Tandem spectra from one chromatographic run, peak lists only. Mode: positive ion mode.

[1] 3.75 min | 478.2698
{"ms2": [[86.1011,77],[101.0765,57],[104.0557,28],[116.0749,253],[120.0840,370],[126.1347,26],[130.0563,37],[132.0851,27],[136.0724,30],[187.1446,1000],[188.1494,168],[197.1313,41],[199.1105,28],[215.1387,243],[216.1444,42],[235.1159,28],[252.1010,25],[262.1077,26],[263.1360,246],[291.1012,31],[296.0627,27],[354.2309,34]]}

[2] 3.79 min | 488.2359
{"ms2": [[86.1024,45],[108.0499,42],[120.0857,45],[126.0594,55],[138.0583,64],[148.0428,25],[166.0513,1000],[167.0572,65],[170.1170,43],[187.1414,26],[199.1823,56],[210.0742,25],[211.1442,77],[227.1759,29],[243.1329,42],[245.1292,35],[280.1256,32],[295.1642,85],[296.1655,33],[341.1687,33],[377.1773,63],[488.2363,705]]}

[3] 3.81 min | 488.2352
{"ms2": [[86.1013,46],[108.0494,121],[120.0467,47],[120.0840,131],[122.0631,212],[126.0572,120],[129.1048,47],[138.0584,319],[148.0414,56],[166.0515,1000],[167.0550,86],[170.1206,77],[183.1496,78],[211.1449,35],[217.1357,113],[245.1279,49],[251.1364,44],[259.1415,33],[277.1488,34],[280.1306,34],[295.1618,82],[488.2412,65]]}

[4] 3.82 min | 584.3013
{"ms2": [[120.0837,218],[147.1133,117],[159.0869,127],[175.1206,130],[178.1126,143],[181.0990,181],[182.1051,180],[187.1451,1000],[201.1231,168],[211.1373,160],[212.0634,128],[215.1404,191],[229.1553,118],[232.1438,314],[259.1081,397],[276.1689,224],[294.1776,122],[343.1604,147],[344.1336,128],[356.1579,189],[469.2401,144],[565.2794,125]]}

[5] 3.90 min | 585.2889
{"ms2": [[116.0738,40],[120.0848,101],[121.0867,27],[122.0628,80],[126.0588,34],[138.0581,180],[166.0513,1000],[167.0542,98],[170.1191,49],[181.1032,65],[182.1052,41],[187.1422,78],[215.1403,28],[233.1674,31],[251.1376,67],[263.1384,50],[294.1540,27],[295.1648,210],[323.1653,35],[541.2757,40],[542.2587,34],[585.2867,237]]}

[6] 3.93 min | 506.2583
{"ms2": [[86.0996,70],[101.0746,55],[107.0551,59],[110.0760,75],[120.0833,151],[123.0464,56],[129.1044,88],[168.0785,60],[169.1358,56],[183.1109,59],[187.1432,56],[206.1168,59],[211.1410,60],[213.1603,65],[219.1496,58],[244.1302,76],[249.1629,55],[263.1344,85],[295.1649,74],[331.0986,66],[503.1935,66],[506.2560,1000]]}

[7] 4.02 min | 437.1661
{"ms2": [[110.0722,37],[120.0843,49],[149.0652,49],[263.0698,30],[316.0617,43],[318.0469,69],[319.0605,52],[321.0774,30],[336.0681,39],[348.0840,57],[349.0688,203],[350.0800,31],[363.0726,52],[366.0933,76],[367.0844,69],[368.0759,29],[378.0946,1000],[379.0986,200],[380.1032,38],[420.1454,186],[421.1453,32],[437.1653,29]]}

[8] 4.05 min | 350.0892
{"ms2": [[193.0965,60],[207.0833,85],[210.0643,64],[221.0971,152],[225.0917,281],[226.0962,66],[249.0899,286],[250.0912,58],[253.0854,123],[267.0521,70],[267.1006,1000],[268.1039,148],[271.0934,64],[277.0836,60],[285.1178,60],[295.0941,790],[296.1009,110],[313.1036,63],[317.1011,75],[325.0742,178],[343.0828,570],[344.0867,122]]}

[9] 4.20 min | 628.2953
{"ms2": [[100.0820,13],[116.0750,13],[120.0858,20],[128.0721,12],[129.1068,15],[159.0972,29],[180.1037,16],[182.0807,11],[203.1088,16],[206.1213,14],[215.1358,17],[223.0611,13],[244.0913,16],[268.1695,13],[277.1989,11],[302.1194,11],[328.1512,12],[373.1835,12],[454.1699,12],[626.2931,12],[626.3904,11],[628.2979,1000]]}

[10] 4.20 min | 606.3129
{"ms2": [[107.0534,32],[116.0714,67],[130.0670,40],[136.0764,48],[182.0804,31],[206.1186,1000],[207.1232,111],[236.0915,54],[236.1282,67],[237.1223,31],[240.1260,31],[277.1914,528],[278.1898,142],[293.1870,50],[359.1547,56],[440.2530,535],[441.2514,199],[442.2578,67],[458.2626,401],[459.2668,98],[466.2278,66],[606.3130,78]]}

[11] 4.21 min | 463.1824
{"ms2": [[120.0836,92],[121.0867,47],[130.0670,75],[133.1000,62],[137.0619,45],[140.0734,67],[150.0623,58],[156.0824,48],[158.0782,54],[160.0880,55],[172.1369,74],[174.1362,46],[175.0877,45],[180.1104,67],[199.0318,49],[287.1380,46],[293.2135,51],[364.6547,45],[448.1551,107],[448.1913,49],[461.2950,50],[463.1775,1000]]}

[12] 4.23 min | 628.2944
{"ms2": [[129.1020,7],[136.0802,7],[180.1047,11],[188.0732,12],[201.0537,9],[206.1146,16],[211.1422,8],[214.1602,11],[215.1372,8],[236.1202,10],[240.0928,7],[255.1133,8],[294.2138,9],[300.1538,7],[303.1526,9],[323.1309,8],[339.0809,9],[343.0757,8],[466.2287,7],[525.1578,9],[611.3184,8],[628.2982,1000]]}

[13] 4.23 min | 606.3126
{"ms2": [[86.1015,33],[116.0737,32],[136.0777,27],[206.1179,1000],[207.1207,299],[211.1409,28],[215.1402,33],[220.1315,44],[222.1141,73],[236.1296,100],[277.1896,666],[278.1934,151],[293.1860,59],[299.1520,32],[359.1563,41],[424.2540,56],[440.2527,655],[441.2522,245],[442.2691,70],[458.2612,372],[459.2663,140],[606.3090,57]]}

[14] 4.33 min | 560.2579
{"ms2": [[86.1031,79],[116.0706,189],[120.0817,95],[140.0723,136],[157.1381,131],[167.0767,79],[180.1046,76],[187.1522,76],[213.1241,99],[229.1544,80],[230.1631,109],[243.1363,75],[263.1316,89],[305.1796,110],[333.1719,87],[438.1379,90],[455.1767,76],[524.2350,90],[542.2260,91],[557.3157,77],[558.2562,126],[560.2642,1000]]}

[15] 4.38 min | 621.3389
{"ms2": [[116.0732,171],[120.0867,65],[229.1562,137],[230.1623,60],[234.1098,72],[250.1073,1000],[251.1097,199],[311.1752,168],[313.1801,76],[329.1880,100],[339.1699,57],[351.9623,63],[363.1901,290],[364.1991,89],[391.1848,224],[392.1854,69],[393.9718,73],[466.2340,64],[477.9934,164],[540.0058,365],[558.0184,147],[619.3474,94]]}

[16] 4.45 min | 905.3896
{"ms2": [[126.0625,21],[136.0796,16],[155.1157,18],[161.0677,37],[201.1253,29],[229.1246,18],[229.1556,19],[325.1097,17],[335.1602,17],[374.2313,17],[404.2254,18],[461.1828,24],[467.3262,19],[511.2893,34],[513.1886,19],[539.2127,18],[552.3959,17],[589.3025,19],[714.8696,18],[766.0094,18],[903.3655,34],[905.3942,1000]]}

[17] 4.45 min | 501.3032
{"ms2": [[98.0993,363],[116.0753,185],[120.0806,45],[126.0912,41],[129.1057,46],[132.0836,288],[134.0990,163],[137.0626,49],[159.0950,54],[175.1171,37],[217.1703,523],[218.1746,121],[228.0488,201],[229.1560,122],[245.1652,1000],[246.1656,191],[259.1088,54],[269.0937,52],[273.1592,333],[274.1608,134],[325.1006,41],[369.0632,38]]}

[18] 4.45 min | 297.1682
{"ms2": [[110.0631,196],[120.0831,187],[124.0805,213],[125.0825,264],[135.1029,120],[136.0782,172],[158.9330,117],[164.0703,569],[180.1020,315],[199.9975,140],[211.0734,153],[212.1348,162],[225.1374,245],[226.1437,191],[263.1494,138],[269.1245,210],[270.1343,130],[271.1400,141],[284.1443,317],[285.1107,163],[285.1580,1000],[286.1584,283]]}

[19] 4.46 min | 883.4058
{"ms2": [[137.0563,90],[173.1325,98],[293.1507,107],[315.1283,163],[323.0894,479],[325.0917,105],[422.1569,133],[439.1837,219],[440.1876,112],[493.2043,103],[552.2156,131],[552.2473,105],[553.2330,114],[554.2502,109],[572.2502,106],[589.2423,131],[590.2659,131],[615.2055,99],[615.2482,158],[616.2528,103],[617.2470,1000],[618.2571,454]]}

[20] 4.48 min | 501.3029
{"ms2": [[98.1011,124],[105.0742,130],[116.0748,255],[120.0656,87],[120.0857,100],[132.0827,142],[134.1046,150],[137.0661,94],[177.0927,108],[193.0864,94],[213.1630,87],[217.1704,686],[218.1572,85],[221.1007,98],[245.1643,1000],[246.1676,214],[247.1054,95],[273.1606,430],[275.1870,107],[387.0765,124],[399.1130,97],[499.3188,122]]}

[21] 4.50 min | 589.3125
{"ms2": [[343.1633,1000],[344.1692,304],[466.2319,76],[467.2369,73],[468.2459,46],[469.2535,37],[589.3172,52]]}

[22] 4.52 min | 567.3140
{"ms2": [[86.1015,89],[96.0486,130],[115.0894,95],[116.0749,106],[120.0854,305],[131.0556,93],[159.0986,86],[180.1022,260],[187.0924,100],[191.0819,181],[216.1420,155],[217.1388,110],[233.1638,120],[234.1490,418],[235.1534,97],[239.1378,99],[244.1288,129],[311.1721,1000],[312.1788,334],[393.0225,88],[565.3633,354],[567.3167,706]]}

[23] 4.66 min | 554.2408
{"ms2": [[143.1198,14],[144.1167,14],[147.0821,27],[148.0072,24],[177.0615,23],[181.1200,14],[211.1500,15],[248.1259,14],[250.1475,17],[255.1155,15],[373.1900,27],[413.2676,18],[500.2125,17],[502.2587,21],[518.2284,19],[536.2299,67],[538.2738,30],[551.3445,31],[551.3839,19],[552.3081,15],[552.3824,20],[554.2435,1000]]}

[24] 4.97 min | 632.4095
{"ms2": [[147.1145,37],[159.1161,41],[161.1324,82],[174.1354,38],[175.1525,49],[300.2025,36],[319.2385,43],[337.2566,98],[338.2519,52],[355.2606,1000],[356.2670,261],[369.2515,34],[373.2262,90],[373.2722,379],[374.2777,107],[431.2751,698],[432.2784,220],[447.2391,52],[465.2487,87],[466.2456,53],[614.3936,55],[632.4083,244]]}

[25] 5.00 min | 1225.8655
{"ms2": [[273.1253,24],[313.1379,20],[313.2196,23],[355.2614,423],[356.2615,118],[357.2885,38],[373.2717,1000],[374.2735,287],[375.2768,74],[391.2820,422],[392.2810,50],[395.2914,20],[409.2971,109],[413.2660,28],[431.2710,77],[432.2833,49],[663.3832,20],[781.5568,26],[817.5788,140],[818.5828,105],[1013.8012,20]]}

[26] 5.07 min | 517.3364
{"ms2": [[81.0748,42],[97.0817,48],[112.1150,452],[116.0751,66],[120.0863,40],[142.9408,75],[146.0985,271],[147.1048,69],[150.0970,72],[159.1136,50],[177.0607,42],[181.0955,66],[197.1064,49],[215.1204,57],[229.1489,49],[259.1800,1000],[260.1804,157],[287.1747,162],[443.3234,123],[444.3370,44],[447.2939,42],[515.3375,136]]}

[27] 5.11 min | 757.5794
{"ms2": [[147.0891,44],[152.0754,39],[184.0723,43],[189.1277,61],[227.1727,41],[237.1629,38],[244.1262,38],[246.1941,44],[344.2497,118],[345.2475,67],[355.2632,51],[361.2195,40],[361.2832,978],[362.2850,278],[365.3082,132],[379.2935,1000],[380.2960,224],[383.3365,43],[385.1307,41],[401.2768,63],[464.1981,48],[522.1859,48]]}

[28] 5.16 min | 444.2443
{"ms2": [[94.0692,67],[96.0863,46],[107.0902,49],[109.1069,57],[118.0897,41],[119.0942,38],[120.0879,61],[122.0628,229],[122.0979,33],[130.0516,67],[131.1197,36],[138.0939,1000],[139.0977,86],[140.1073,200],[148.0746,69],[150.1299,41],[207.1469,171],[216.1086,39],[228.0456,35],[251.1746,288],[256.0468,42],[444.2491,49]]}

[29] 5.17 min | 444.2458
{"ms2": [[107.0511,45],[118.0916,135],[120.0833,100],[122.0628,194],[138.0949,1000],[139.0993,82],[140.1096,87],[150.1322,39],[171.0312,48],[200.0704,43],[207.1501,92],[225.1668,47],[228.0537,75],[251.0891,41],[251.1727,287],[252.1811,81],[279.1708,48],[281.0842,40],[285.1013,61],[300.1140,46],[411.2129,43],[441.2762,48]]}

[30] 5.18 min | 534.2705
{"ms2": [[133.1092,75],[142.9423,92],[150.0569,68],[162.1090,96],[175.0572,76],[184.0796,90],[215.0758,101],[311.1592,68],[381.3040,72],[411.2178,82],[429.2242,149],[430.2346,94],[447.2397,814],[448.2422,150],[449.3357,70],[465.2506,1000],[466.2491,176],[483.2578,549],[484.2680,116],[511.2584,117],[531.3496,323],[532.3355,140]]}

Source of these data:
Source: Mus musculus
Instrument: maXis 4G
Preparation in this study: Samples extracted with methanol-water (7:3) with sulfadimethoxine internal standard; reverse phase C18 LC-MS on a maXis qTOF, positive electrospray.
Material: feces
Treatment: PLT bile acid gavage
Extract: methanol-water (7:3)
Dataset: Bile acids gavage experiment
Accession: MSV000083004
